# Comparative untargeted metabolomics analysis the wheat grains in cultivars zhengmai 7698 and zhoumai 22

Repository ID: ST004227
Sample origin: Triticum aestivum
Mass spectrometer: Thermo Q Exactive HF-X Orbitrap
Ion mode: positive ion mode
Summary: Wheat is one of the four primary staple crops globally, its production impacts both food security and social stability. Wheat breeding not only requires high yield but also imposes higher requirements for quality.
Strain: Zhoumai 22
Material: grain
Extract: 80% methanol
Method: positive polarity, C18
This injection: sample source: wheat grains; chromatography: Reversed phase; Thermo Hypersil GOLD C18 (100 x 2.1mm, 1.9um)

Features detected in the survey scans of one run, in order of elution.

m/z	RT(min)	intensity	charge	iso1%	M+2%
342.2403	8.43	5.6e6	1	26	-
304.2630	8.44	9.9e6	1	19	-
278.6392	8.44	4.7e6	2	33	-
518.3240	8.45	2.4e7	1	29	4
293.2086	8.45	1.7e7	1	18	-
315.1910	8.45	4.0e6	-	-	-
306.2791	8.46	5.2e6	-	-	-
424.8967	8.46	4.4e6	-	-	-
520.2411	8.47	1.0e7	1	24	-
467.3134	8.47	8.5e6	-	-	-
371.1012	8.47	6.7e6	1	31	19
223.0637	8.47	5.3e6	-	-	-
297.0825	8.47	4.2e6	-	-	-
313.0773	8.47	3.9e6	-	-	-
476.2770	8.48	2.3e7	1	30	-
627.3348	8.48	8.2e6	1	37	-
542.2489	8.48	4.7e6	1	29	-
357.1469	8.48	4.2e6	1	23	-
358.3678	8.49	2.5e7	1	24	-
782.4722	8.50	9.2e6	-	-	-
263.1982	8.50	5.0e6	-	-	-
760.4887	8.51	1.6e7	-	-	-
465.2977	8.51	1.1e7	1	28	-
443.3155	8.51	1.1e7	1	30	-
463.2817	8.51	7.6e6	1	31	-
439.3184	8.51	6.2e6	1	33	-
185.1149	8.51	5.4e6	-	-	-
351.1831	8.51	3.9e6	2	44	-
353.2683	8.52	1.4e7	1	23	-
235.2057	8.52	1.3e7	1	20	-
337.2736	8.52	1.2e7	1	19	-
769.3588	8.52	1.1e7	1	39	-
263.2369	8.52	1.1e7	1	23	-
763.3417	8.52	8.3e6	1	41	-
355.2841	8.52	8.2e6	1	23	-
499.3248	8.52	6.0e6	1	30	-
661.3780	8.52	4.7e6	1	45	-
785.3234	8.52	4.3e6	1	41	-
336.1845	8.53	9.0e6	-	-	-
395.2556	8.53	7.8e6	1	25	-
277.1377	8.53	7.6e6	2	36	-
217.1952	8.53	6.2e6	1	19	-
245.2264	8.53	5.2e6	-	-	-
373.2734	8.53	4.9e6	1	29	-
261.2213	8.53	4.7e6	-	-	-
553.2772	8.53	4.3e6	1	33	-
783.4758	8.53	4.1e6	-	-	-
295.2244	8.54	9.5e6	1	20	-
502.2901	8.54	8.5e6	1	26	-
480.3079	8.54	5.1e6	1	32	-
605.2911	8.54	4.0e6	-	-	-
303.1842	8.55	1.1e7	1	16	-
345.2393	8.55	4.4e6	-	-	-
441.2983	8.55	4.3e6	-	-	-
465.2817	8.55	4.3e6	-	-	-
308.2194	8.56	1.1e7	1	18	-
331.2242	8.56	6.5e6	1	20	-
333.2398	8.57	2.0e7	1	22	-
585.3758	8.57	1.1e7	1	40	-
288.9219	8.58	1.5e7	-	-	-
314.3415	8.58	8.6e6	1	24	-
761.4922	8.58	7.2e6	-	-	-
317.2085	8.61	8.9e6	1	20	-
395.0623	8.62	1.0e7	-	-	-
158.9641	8.62	9.6e6	-	-	-
399.1786	8.62	7.1e6	1	17	-
307.2242	8.62	6.9e6	-	-	-
294.2414	8.62	4.9e6	-	-	-
355.0697	8.62	4.3e6	1	31	-
349.2347	8.63	8.3e6	1	17	-
465.3338	8.64	2.1e7	1	32	-
425.1092	8.64	1.2e7	1	34	20
468.3082	8.65	2.2e7	1	26	-
270.3154	8.65	2.0e7	1	19	-
313.1772	8.65	4.6e6	-	-	-
322.2738	8.66	1.7e7	1	20	-
316.2246	8.66	1.3e7	1	19	-
850.5539	8.66	1.1e7	1	50	-
323.2556	8.66	9.8e6	1	23	-
352.2455	8.66	9.8e6	1	22	-
424.4874	8.66	4.5e6	-	-	-
507.3285	8.66	4.4e6	-	-	-
551.3546	8.66	4.2e6	1	29	-
278.6391	8.67	2.1e7	2	30	-
608.2933	8.67	1.9e7	1	35	-
602.2763	8.67	8.4e6	1	35	-
104.1073	8.67	7.1e6	-	-	-
553.2981	8.67	6.2e6	1	31	-
419.2764	8.67	5.4e6	-	-	-
194.1151	8.67	4.7e6	-	-	-
676.2804	8.67	4.1e6	-	-	-
624.2586	8.67	4.0e6	-	-	-
481.2322	8.68	1.8e7	1	26	-
507.2718	8.68	1.3e7	1	31	-
529.2536	8.69	9.4e6	1	27	-
351.1831	8.69	9.1e6	2	50	-
778.5349	8.69	8.3e6	-	-	-
807.3049	8.69	6.2e6	1	38	-
617.8299	8.69	5.9e6	2	75	-
1218.6878	8.69	4.2e6	1	73	-
570.3197	8.69	4.1e6	1	36	-
763.3415	8.70	2.9e7	1	35	9
245.2263	8.70	2.0e7	1	22	-
696.4156	8.70	1.9e7	1	39	9
698.3633	8.70	1.8e7	2	63	-
717.3424	8.70	1.6e7	1	31	13
785.3232	8.70	1.4e7	1	36	14
702.4014	8.70	1.2e7	-	-	-
723.3534	8.70	1.2e7	1	40	-
301.2136	8.70	1.1e7	1	19	-
373.2348	8.70	8.9e6	1	20	-
661.3780	8.70	5.5e6	-	-	-
499.3245	8.70	4.9e6	-	-	-
1379.7523	8.70	4.8e6	1	66	-
837.3453	8.70	3.8e6	-	-	-
477.4388	8.71	1.9e7	1	33	-
551.2355	8.71	5.5e6	1	37	-
455.4568	8.71	5.3e6	1	32	-
472.7840	8.71	5.1e6	-	-	-
516.3058	8.71	4.8e6	-	-	-
750.9600	8.71	4.6e6	2	94	-
344.2106	8.72	1.6e7	1	19	-
312.1844	8.72	1.4e7	1	19	-
315.1907	8.72	4.2e6	-	-	-
417.2721	8.73	2.4e7	1	25	-
293.2085	8.73	2.0e7	1	18	-
481.3287	8.73	1.2e7	1	32	-
395.0622	8.73	1.1e7	1	33	23
395.2902	8.73	6.0e6	1	18	-
437.3025	8.73	4.2e6	-	-	-
286.3103	8.74	7.7e6	-	-	-
439.2539	8.74	4.7e6	-	-	-
443.2047	8.76	8.9e6	1	20	-
765.3870	8.76	4.6e6	1	38	-
590.2438	8.77	4.7e6	-	-	-
528.3059	8.77	4.4e6	1	33	-
516.2391	8.77	4.3e6	-	-	-
522.2566	8.78	2.7e7	1	23	-
544.2642	8.78	7.1e6	1	29	-
258.6235	8.78	6.2e6	-	-	-
513.3024	8.78	4.9e6	-	-	-
522.2814	8.78	4.1e6	-	-	-
451.3181	8.78	3.8e6	-	-	-
473.1972	8.78	3.8e6	-	-	-
325.2347	8.79	1.6e7	1	21	-
295.2243	8.79	6.3e6	-	-	-
455.2166	8.79	5.9e6	1	23	-
411.2865	8.80	9.2e6	1	24	-
461.2873	8.80	4.4e6	1	35	-
133.0025	8.80	4.1e6	-	-	-
425.2891	8.80	3.7e6	-	-	-
309.2397	8.82	1.6e7	1	23	-
353.2681	8.82	1.3e7	1	21	-
437.2202	8.82	3.7e6	-	-	-
343.2219	8.83	1.1e7	1	19	-
352.2454	8.83	6.5e6	-	-	-
505.2531	8.83	3.8e6	-	-	-
313.2734	8.83	3.8e6	-	-	-
368.2769	8.84	2.1e7	1	25	-
601.2889	8.84	9.5e6	1	27	-
487.2307	8.84	8.6e6	1	24	-
385.2921	8.84	7.9e6	-	-	-
194.1151	8.84	4.9e6	-	-	-
677.3712	8.85	2.7e7	1	33	7
411.7693	8.85	2.1e7	-	-	-
278.1455	8.85	1.9e7	2	35	-
337.2346	8.85	1.4e7	1	19	-
607.3060	8.85	1.0e7	1	29	-
499.3254	8.85	8.9e6	1	35	-
555.2927	8.85	8.5e6	1	28	-
756.5531	8.85	6.5e6	-	-	-
623.2713	8.85	4.4e6	-	-	-
362.9262	8.86	4.9e6	-	-	-
779.5383	8.86	4.0e6	-	-	-
300.2497	8.87	4.9e6	-	-	-
513.3189	8.88	2.1e7	1	30	-
937.5845	8.88	2.0e7	1	60	-
316.2037	8.88	8.2e6	-	-	-
429.3185	8.89	1.0e7	1	27	-
791.4807	8.89	8.5e6	1	50	-
243.2108	8.89	8.4e6	-	-	-
467.3499	8.89	6.3e6	1	32	-
504.3057	8.89	5.7e6	1	35	-
362.1999	8.90	1.9e7	1	21	-
463.3180	8.90	1.2e7	1	30	-
412.2710	8.90	1.1e7	-	-	-
473.3444	8.90	8.1e6	1	29	-
441.3359	8.90	6.9e6	1	30	-
413.3023	8.90	5.2e6	1	31	-
481.3648	8.90	4.5e6	1	37	-
368.2171	8.90	4.3e6	-	-	-
226.9515	8.91	2.9e7	-	-	-
613.4070	8.91	2.3e7	1	40	-
553.2977	8.91	2.0e7	1	33	-
575.2814	8.91	7.1e6	1	35	-
531.2561	8.91	6.6e6	1	25	-
399.2501	8.91	4.9e6	-	-	-
348.2870	8.92	2.1e7	1	25	-
163.0131	8.92	8.7e6	-	-	-
483.3444	8.92	5.8e6	1	39	-
347.2554	8.92	5.2e6	-	-	-
288.2296	8.93	2.0e7	-	-	-
868.5358	8.93	5.5e6	-	-	-
266.2476	8.93	4.6e6	-	-	-
443.3516	8.93	4.1e6	-	-	-
387.2051	8.94	1.8e7	1	23	-
553.2562	8.94	1.6e7	1	32	-
461.3022	8.94	1.2e7	1	28	-
769.4983	8.94	1.1e7	-	-	-
939.5910	8.94	4.6e6	-	-	-
292.2032	8.94	4.1e6	-	-	-
285.2421	8.95	1.7e7	1	18	-
370.2261	8.95	6.2e6	-	-	-
406.1872	8.95	5.5e6	-	-	-
354.2494	8.95	5.5e6	-	-	-
303.2524	8.95	5.5e6	-	-	-
184.1696	8.95	5.4e6	-	-	-
212.2009	8.95	5.1e6	-	-	-
273.2214	8.95	4.6e6	-	-	-
301.2137	8.95	4.5e6	-	-	-
135.1167	8.95	4.4e6	-	-	-
672.2787	8.95	4.2e6	-	-	-
255.2451	8.95	4.2e6	-	-	-
219.2107	8.96	2.7e7	1	22	-
507.4881	8.96	2.3e7	1	35	-
344.2168	8.96	1.1e7	1	23	-
393.2220	8.96	7.3e6	-	-	-
198.1853	8.96	6.5e6	-	-	-
578.4750	8.96	5.9e6	1	43	-
610.5764	8.96	5.9e6	-	-	-
170.1539	8.96	5.6e6	-	-	-
149.1324	8.96	4.8e6	-	-	-
128.1070	8.96	4.8e6	-	-	-
156.1383	8.96	4.5e6	-	-	-
142.1226	8.96	4.0e6	-	-	-
771.5121	8.96	4.0e6	-	-	-
494.3237	8.96	2.6e7	1	26	-
678.2968	8.96	8.2e6	1	35	-
443.2377	8.96	7.6e6	1	29	-
320.2560	8.96	6.7e6	-	-	-
317.1786	8.96	5.9e6	-	-	-
740.2665	8.96	4.3e6	-	-	-
650.4111	8.96	4.1e6	-	-	-
391.2248	8.96	3.8e6	-	-	-
277.2144	8.97	2.8e7	1	15	-
437.2207	8.97	1.8e7	1	20	26
604.2915	8.97	1.8e7	1	26	-
1041.5879	8.97	9.0e6	1	44	-
529.2794	8.97	8.3e6	2	37	-
385.2434	8.97	6.9e6	-	-	-
406.2668	8.97	6.5e6	2	33	-
641.2662	8.97	5.6e6	-	-	-
558.2951	8.97	5.3e6	-	-	-
977.5591	8.97	4.9e6	-	-	-
349.2708	8.97	4.9e6	-	-	-
370.2948	8.97	4.7e6	-	-	-
221.6288	8.97	4.7e6	-	-	-
322.7312	8.97	4.0e6	-	-	-
258.6233	8.98	1.7e7	2	27	-
590.2438	8.98	1.7e7	1	27	-
104.1073	8.98	1.0e7	-	-	-
658.2307	8.98	1.0e7	1	29	-
473.1971	8.98	9.9e6	1	22	-
518.2903	8.98	8.2e6	2	49	-
1019.6070	8.98	7.1e6	1	43	-
487.2126	8.98	7.0e6	-	-	-
999.5406	8.98	5.4e6	1	47	-
955.5772	8.98	5.0e6	-	-	-
1303.9166	8.98	4.6e6	1	100	-
1021.5218	8.98	4.2e6	-	-	-
497.2660	8.98	4.1e6	2	57	-
124.9998	8.98	3.9e6	-	-	-
460.2816	8.99	1.5e7	1	22	-
619.2849	8.99	9.3e6	1	25	-
746.2827	8.99	4.2e6	-	-	-
374.3026	9.00	2.9e7	1	20	-
740.5191	9.00	7.0e6	-	-	-
718.5373	9.00	5.2e6	-	-	-
674.4442	9.00	4.8e6	-	-	-
516.7885	9.01	8.6e6	2	56	-
276.2436	9.01	5.8e6	-	-	-
1038.5851	9.01	5.5e6	1	63	-
499.1277	9.01	4.7e6	-	-	-
546.3196	9.01	4.4e6	-	-	-
649.4491	9.01	4.4e6	-	-	-
884.5249	9.01	3.9e6	-	-	-
522.2818	9.02	2.3e7	1	25	-
809.5759	9.02	9.5e6	-	-	-
623.2706	9.02	9.4e6	1	32	-
537.8122	9.02	8.7e6	2	65	-
1058.6502	9.02	8.4e6	1	53	-
566.2466	9.02	7.8e6	1	29	-
605.4232	9.02	6.9e6	-	-	-
561.3972	9.02	6.6e6	-	-	-
669.9342	9.02	6.4e6	2	69	-
553.4707	9.02	3.9e6	-	-	-
645.2531	9.02	3.8e6	-	-	-
585.3127	9.02	3.7e6	-	-	-
245.2263	9.03	2.7e7	1	20	-
555.2930	9.03	2.0e7	1	33	11
514.2899	9.03	1.9e7	1	32	-
492.3080	9.03	1.6e7	1	35	-
536.3100	9.03	1.4e7	2	60	-
534.3633	9.03	1.3e7	1	26	-
561.3012	9.03	1.2e7	1	39	-
1055.6485	9.03	1.2e7	1	59	27
404.7656	9.03	8.6e6	2	46	-
499.3251	9.03	8.5e6	1	39	-
1322.8961	9.03	7.1e6	1	88	39
221.6327	9.03	5.2e6	-	-	-
536.2729	9.03	4.1e6	-	-	-
376.3184	9.04	2.8e7	1	23	-
601.2888	9.04	2.6e7	1	29	-
347.1718	9.04	8.1e6	2	33	-
772.6288	9.04	4.8e6	1	49	-
577.5187	9.04	4.7e6	-	-	-
336.3259	9.04	4.5e6	-	-	-
371.1624	9.04	4.5e6	-	-	-
392.3131	9.04	4.1e6	-	-	-
331.2838	9.04	3.8e6	-	-	-
242.2478	9.05	1.8e7	1	19	-
264.2297	9.05	1.1e7	1	16	-
517.3705	9.05	9.2e6	1	27	-
319.2242	9.05	7.5e6	-	-	-
796.6176	9.05	6.2e6	-	-	-
413.2657	9.05	5.6e6	1	36	-
363.2503	9.06	1.3e7	1	23	-
393.2726	9.06	7.7e6	-	-	-
770.5014	9.06	5.3e6	-	-	-
111.0208	9.06	4.8e6	-	-	-
253.2138	9.06	4.6e6	-	-	-
587.5483	9.06	4.1e6	1	55	-
745.3586	9.06	4.1e6	-	-	-
703.3870	9.07	1.9e7	1	41	11
467.2973	9.07	9.0e6	1	37	-
481.2921	9.07	4.7e6	-	-	-
516.2393	9.08	1.7e7	1	31	-
747.4921	9.08	7.3e6	-	-	-
584.2264	9.08	7.2e6	-	-	-
794.5015	9.08	3.8e6	-	-	-
404.2769	9.08	3.7e6	-	-	-
528.3057	9.09	1.4e7	1	25	-
506.3247	9.09	8.3e6	1	23	-
297.2398	9.09	6.5e6	-	-	-
671.3604	9.09	5.2e6	1	33	-
615.4210	9.09	3.7e6	-	-	-
611.3910	9.10	7.7e6	1	41	-
407.1447	9.10	6.2e6	1	23	-
341.2660	9.10	5.9e6	-	-	-
553.2509	9.11	2.4e7	1	30	7
335.2555	9.11	1.2e7	1	21	-
313.2734	9.11	1.2e7	1	22	-
547.2337	9.11	4.7e6	-	-	-
475.1323	9.11	3.8e6	-	-	-
476.2744	9.12	2.4e7	1	25	-
603.3346	9.12	1.4e7	1	31	-
454.2923	9.12	1.2e7	1	21	-
566.3212	9.12	6.7e6	1	37	-
498.3790	9.13	6.6e6	1	34	-
498.2563	9.13	6.5e6	-	-	-
399.3619	9.13	6.3e6	1	33	-
333.2397	9.14	8.0e6	1	21	-
795.6139	9.15	1.9e7	-	-	-
295.2243	9.15	1.5e7	1	18	-
421.3435	9.15	1.2e7	1	28	-
317.2064	9.15	7.1e6	-	-	-
430.9135	9.15	6.6e6	-	-	-
403.3568	9.15	5.9e6	1	31	-
441.3359	9.15	4.5e6	-	-	-
942.5411	9.15	4.3e6	-	-	-
572.2933	9.15	4.0e6	-	-	-
815.4794	9.15	3.7e6	-	-	-
451.3542	9.16	9.7e6	1	31	-
437.2872	9.16	9.3e6	1	33	-
993.6477	9.16	4.0e6	1	44	-
631.4176	9.16	3.8e6	-	-	-
362.2459	9.17	4.5e6	-	-	-
445.2325	9.17	4.5e6	-	-	-
104.1073	9.18	2.5e7	1	13	-
515.3188	9.18	1.7e7	1	27	-
408.2416	9.18	7.4e6	-	-	-
822.5407	9.18	4.2e6	-	-	-
509.3082	9.19	9.4e6	-	-	-
600.2795	9.19	5.4e6	-	-	-
882.2580	9.19	3.9e6	-	-	-
1325.8979	9.20	1.9e7	1	89	30
746.2837	9.20	1.6e7	-	-	-
461.2035	9.20	8.7e6	-	-	-
542.8202	9.20	7.8e6	-	-	-
671.9370	9.20	7.4e6	2	52	-
299.1980	9.20	5.6e6	-	-	-
542.0918	9.20	5.4e6	3	122	-
441.2870	9.20	4.5e6	2	52	-
520.1188	9.20	4.1e6	-	-	-
558.2952	9.21	2.7e7	1	27	11
678.2964	9.21	2.6e7	1	32	-
502.3289	9.21	1.9e7	1	42	-
798.9789	9.21	1.7e7	2	103	-
835.9803	9.21	1.5e7	2	91	-
934.1087	9.21	1.3e7	2	81	-
